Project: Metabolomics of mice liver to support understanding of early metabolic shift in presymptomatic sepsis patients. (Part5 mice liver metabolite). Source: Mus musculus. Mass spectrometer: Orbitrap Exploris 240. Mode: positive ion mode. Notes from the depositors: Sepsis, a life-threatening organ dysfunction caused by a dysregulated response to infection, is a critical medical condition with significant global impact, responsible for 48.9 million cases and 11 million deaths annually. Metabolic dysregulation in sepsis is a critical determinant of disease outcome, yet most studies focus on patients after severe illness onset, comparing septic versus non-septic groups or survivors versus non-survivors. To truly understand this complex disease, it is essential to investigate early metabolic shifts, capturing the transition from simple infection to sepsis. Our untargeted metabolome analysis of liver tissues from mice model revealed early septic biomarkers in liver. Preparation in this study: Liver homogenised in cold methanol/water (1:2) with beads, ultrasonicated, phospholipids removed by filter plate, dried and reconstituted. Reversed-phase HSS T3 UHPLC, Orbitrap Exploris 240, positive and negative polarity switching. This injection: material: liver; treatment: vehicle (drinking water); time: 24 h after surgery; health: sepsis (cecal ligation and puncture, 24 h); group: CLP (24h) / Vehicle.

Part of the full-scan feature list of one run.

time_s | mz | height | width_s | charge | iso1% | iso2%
575 | 115.075 | 9.8e4 | 9 | - | - | -
575 | 158.154 | 9.0e4 | 8 | - | - | -
575 | 284.331 | 6.3e5 | 6 | 1 | 20 | -
575 | 396.332 | 4.9e5 | 4 | - | - | -
575 | 335.279 | 4.4e5 | 4 | - | - | -
575 | 352.306 | 3.9e5 | 5 | - | - | -
575 | 297.242 | 1.4e5 | 38 | - | - | -
575 | 446.775 | 8.4e4 | 5 | - | - | -
576 | 936.568 | 5.4e5 | 9 | 1 | 49 | -
577 | 330.337 | 5.6e5 | 4 | - | - | -
577 | 644.494 | 2.5e5 | 5 | - | - | -
577 | 892.542 | 8.1e5 | 9 | 1 | 51 | 16
577 | 724.451 | 4.6e5 | 5 | 1 | 38 | -
577 | 341.172 | 2.2e5 | 4 | - | - | -
577 | 298.274 | 1.6e5 | 4 | - | - | -
577 | 579.426 | 1.6e5 | 11 | - | - | -
577 | 280.263 | 1.1e5 | 6 | - | - | -
577 | 370.332 | 1.1e5 | 3 | - | - | -
578 | 768.477 | 1.6e5 | 5 | - | - | -
578 | 277.179 | 1.0e5 | 3 | - | - | -
578 | 221.117 | 8.6e4 | 6 | - | - | -
579 | 433.274 | 4.1e5 | 9 | 2 | 70 | -
579 | 241.216 | 2.0e5 | 6 | - | - | -
579 | 320.243 | 1.9e5 | 5 | - | - | -
579 | 452.280 | 1.7e5 | 10 | - | - | -
579 | 298.347 | 1.5e5 | 4 | - | - | -
579 | 688.522 | 1.2e5 | 4 | - | - | -
579 | 97.065 | 9.5e4 | 5 | - | - | -
579 | 150.027 | 8.6e4 | 13 | - | - | -
579 | 443.241 | 1.2e5 | 3 | - | - | -
580 | 375.290 | 4.9e5 | 4 | 1 | 28 | -
580 | 387.274 | 2.2e5 | 5 | - | - | -
580 | 198.185 | 9.9e4 | 5 | - | - | -
580 | 337.272 | 7.8e4 | 7 | - | - | -
581 | 231.159 | 7.7e5 | 5 | - | - | -
581 | 593.442 | 2.6e5 | 19 | 2 | 66 | -
581 | 227.164 | 2.2e5 | 9 | - | - | -
581 | 139.112 | 2.2e5 | 5 | - | - | -
581 | 759.573 | 1.5e5 | 7 | - | - | -
581 | 121.101 | 1.4e5 | 7 | - | - | -
581 | 420.319 | 1.0e5 | 7 | - | - | -
581 | 296.899 | 9.7e4 | 4 | - | - | -
581 | 179.107 | 9.5e4 | 9 | - | - | -
581 | 438.379 | 8.6e4 | 6 | - | - | -
581 | 397.304 | 4.4e5 | 3 | 2 | 47 | -
581 | 496.306 | 2.4e5 | 9 | - | - | -
581 | 325.178 | 2.3e5 | 7 | - | - | -
581 | 199.133 | 2.2e5 | 5 | - | - | -
581 | 541.336 | 1.4e5 | 9 | - | - | -
581 | 313.330 | 9.8e4 | 38 | - | - | -
582 | 301.216 | 1.5e5 | 4 | - | - | -
582 | 557.413 | 1.4e5 | 12 | - | - | -
582 | 665.461 | 1.0e5 | 13 | - | - | -
583 | 273.185 | 1.1e5 | 98 | - | - | -
583 | 628.384 | 8.1e5 | 9 | 1 | 38 | -
583 | 318.264 | 6.9e5 | 7 | 1 | 18 | -
583 | 631.393 | 1.3e5 | 9 | - | - | -
583 | 694.496 | 1.0e5 | 6 | - | - | -
583 | 359.243 | 9.3e4 | 13 | - | - | -
583 | 183.138 | 7.8e4 | 9 | - | - | -
584 | 177.112 | 2.2e5 | 3 | - | - | -
584 | 746.456 | 1.6e5 | 5 | - | - | -
584 | 701.410 | 1.1e5 | 18 | - | - | -
584 | 98.079 | 8.9e4 | 15 | - | - | -
585 | 584.358 | 6.2e5 | 9 | 1 | 40 | -
585 | 372.347 | 4.2e5 | 4 | - | - | -
585 | 394.329 | 2.7e5 | 4 | - | - | -
585 | 203.081 | 1.2e5 | 74 | - | - | -
585 | 287.238 | 1.0e5 | 5 | - | - | -
585 | 206.089 | 1.0e5 | 93 | - | - | -
585 | 99.044 | 9.6e4 | 34 | - | - | -
585 | 444.362 | 3.5e5 | 5 | 1 | 28 | -
585 | 449.318 | 1.2e5 | 3 | - | - | -
585 | 267.231 | 9.8e4 | 14 | - | - | -
586 | 540.332 | 4.0e5 | 11 | - | - | -
586 | 115.039 | 1.4e5 | 28 | - | - | -
587 | 343.296 | 2.1e5 | 9 | - | - | -
587 | 213.160 | 9.0e4 | 8 | - | - | -
587 | 267.194 | 1.7e5 | 9 | - | - | -
587 | 253.180 | 7.6e4 | 9 | - | - | -
588 | 267.268 | 1.5e5 | 15 | - | - | -
588 | 258.214 | 1.2e5 | 8 | - | - | -
588 | 285.206 | 1.0e5 | 4 | - | - | -
588 | 281.912 | 8.8e4 | 3 | - | - | -
588 | 517.779 | 8.8e4 | 9 | - | - | -
588 | 380.337 | 8.4e4 | 7 | - | - | -
588 | 129.055 | 7.7e4 | 13 | - | - | -
588 | 327.078 | 7.2e4 | 13 | - | - | -
589 | 406.120 | 2.4e5 | 4 | - | - | -
589 | 277.180 | 8.1e4 | 57 | - | - | -
589 | 144.066 | 8.0e4 | 14 | - | - | -
589 | 350.947 | 7.8e4 | 9 | - | - | -
589 | 600.697 | 7.4e4 | 8 | - | - | -
589 | 209.190 | 1.6e5 | 11 | - | - | -
589 | 139.112 | 9.6e4 | 82 | - | - | -
589 | 244.227 | 9.6e4 | 28 | - | - | -
590 | 313.310 | 8.1e4 | 7 | - | - | -
590 | 223.169 | 8.0e4 | 11 | - | - | -
590 | 518.813 | 7.1e4 | 7 | - | - | -
590 | 87.082 | 5.4e5 | 3 | - | - | -
590 | 299.222 | 1.5e5 | 4 | - | - | -
590 | 268.227 | 8.2e4 | 7 | - | - | -
590 | 84.044 | 7.7e4 | 9 | - | - | -
591 | 387.214 | 1.2e5 | 70 | - | - | -
591 | 535.400 | 1.2e5 | 10 | - | - | -
591 | 240.232 | 1.0e5 | 5 | - | - | -
591 | 242.248 | 8.0e4 | 3 | - | - | -
591 | 87.085 | 7.3e4 | 4 | - | - | -
592 | 383.141 | 2.2e5 | 4 | - | - | -
592 | 339.214 | 1.1e5 | 3 | - | - | -
592 | 253.142 | 7.2e4 | 9 | - | - | -
592 | 354.270 | 7.1e4 | 10 | - | - | -
592 | 214.217 | 2.3e5 | 3 | - | - | -
592 | 571.429 | 2.2e5 | 20 | 2 | 69 | -
592 | 557.348 | 8.9e4 | 3 | - | - | -
592 | 297.279 | 7.2e4 | 11 | - | - | -
593 | 189.112 | 1.5e5 | 9 | - | - | -
593 | 301.238 | 1.5e5 | 3 | - | - | -
593 | 115.075 | 8.9e4 | 18 | - | - | -
593 | 434.852 | 7.4e4 | 7 | - | - | -
594 | 183.174 | 7.5e4 | 13 | - | - | -
594 | 548.452 | 7.3e4 | 7 | - | - | -
594 | 343.332 | 6.9e5 | 4 | 1 | 23 | -
594 | 311.219 | 1.6e5 | 5 | - | - | -
594 | 694.496 | 9.1e4 | 7 | - | - | -
594 | 513.889 | 7.6e4 | 3 | - | - | -
594 | 355.245 | 7.2e4 | 3 | - | - | -
595 | 227.201 | 2.7e5 | 7 | - | - | -
595 | 289.237 | 1.7e5 | 4 | - | - | -
595 | 537.535 | 9.9e4 | 21 | - | - | -
595 | 125.032 | 7.9e4 | 7 | - | - | -
596 | 535.335 | 9.2e4 | 20 | - | - | -
596 | 469.296 | 7.7e4 | 11 | - | - | -
596 | 276.290 | 1.2e5 | 3 | - | - | -
596 | 513.387 | 1.2e5 | 9 | - | - | -
596 | 269.211 | 1.1e5 | 72 | - | - | -
596 | 237.221 | 8.0e4 | 4 | - | - | -
596 | 255.158 | 7.9e4 | 5 | - | - | -
597 | 243.195 | 1.5e5 | 11 | - | - | -
597 | 412.379 | 1.3e5 | 4 | - | - | -
597 | 127.112 | 1.3e5 | 14 | - | - | -
597 | 356.352 | 1.3e5 | 5 | - | - | -
597 | 614.447 | 1.2e5 | 3 | - | - | -
597 | 350.290 | 8.8e4 | 3 | - | - | -
597 | 86.060 | 8.7e4 | 17 | - | - | -
598 | 285.242 | 3.0e5 | 11 | - | - | -
598 | 329.211 | 1.9e5 | 3 | - | - | -
598 | 513.322 | 9.7e4 | 13 | - | - | -
598 | 615.454 | 8.5e4 | 17 | - | - | -
598 | 97.065 | 8.4e4 | 18 | - | - | -
598 | 99.080 | 8.0e4 | 9 | - | - | -
598 | 249.206 | 7.7e4 | 5 | - | - | -
598 | 295.226 | 7.1e4 | 9 | - | - | -
598 | 590.321 | 2.8e5 | 4 | - | - | -
598 | 570.421 | 1.4e5 | 3 | - | - | -
598 | 526.395 | 1.3e5 | 3 | - | - | -
599 | 297.082 | 2.8e5 | 4 | - | - | -
599 | 89.085 | 8.2e4 | 59 | - | - | -
600 | 507.793 | 5.6e5 | 4 | - | - | -
600 | 480.157 | 2.9e5 | 4 | - | - | -
600 | 371.101 | 2.7e5 | 5 | - | - | -
600 | 445.120 | 2.6e5 | 4 | - | - | -
600 | 149.961 | 2.4e5 | 3 | - | - | -
600 | 223.064 | 2.2e5 | 4 | - | - | -
600 | 491.309 | 1.3e5 | 35 | - | - | -
600 | 482.369 | 1.1e5 | 3 | - | - | -
600 | 359.243 | 9.8e4 | 23 | - | - | -
600 | 438.342 | 9.1e4 | 3 | - | - | -
600 | 281.912 | 8.1e4 | 7 | - | - | -
600 | 332.860 | 1.1e5 | 23 | - | - | -
600 | 84.044 | 7.6e4 | 23 | - | - | -
600 | 131.070 | 7.1e4 | 7 | - | - | -
601 | 114.066 | 7.7e4 | 4 | - | - | -
602 | 566.322 | 3.5e5 | 3 | - | - | -
602 | 491.374 | 8.5e4 | 9 | - | - | -
602 | 135.117 | 8.2e4 | 23 | - | - | -
602 | 358.241 | 1.7e5 | 7 | - | - | -
602 | 225.148 | 8.8e4 | 34 | - | - | -
602 | 348.274 | 8.6e4 | 6 | - | - | -
602 | 397.272 | 7.0e4 | 13 | - | - | -
603 | 294.240 | 3.7e5 | 4 | - | - | -
603 | 353.230 | 3.6e5 | 8 | 1 | 27 | -
603 | 549.416 | 2.1e5 | 21 | - | - | -
603 | 367.251 | 1.9e5 | 4 | - | - | -
603 | 687.244 | 1.5e5 | 3 | - | - | -
603 | 350.947 | 9.0e4 | 11 | - | - | -
603 | 327.078 | 8.4e4 | 34 | - | - | -
603 | 296.899 | 8.3e4 | 3 | - | - | -
603 | 237.185 | 8.2e4 | 14 | - | - | -
603 | 98.079 | 7.3e4 | 12 | - | - | -
604 | 502.293 | 1.7e5 | 3 | - | - | -
604 | 144.066 | 1.1e5 | 14 | - | - | -
604 | 619.528 | 8.6e4 | 10 | - | - | -
604 | 420.319 | 8.0e4 | 5 | - | - | -
604 | 291.195 | 8.6e4 | 11 | - | - | -
604 | 624.236 | 7.9e4 | 10 | - | - | -
605 | 672.410 | 7.0e4 | 4 | - | - | -
606 | 309.240 | 1.2e5 | 28 | - | - | -
606 | 223.169 | 9.2e4 | 37 | - | - | -
606 | 285.298 | 7.9e4 | 11 | - | - | -
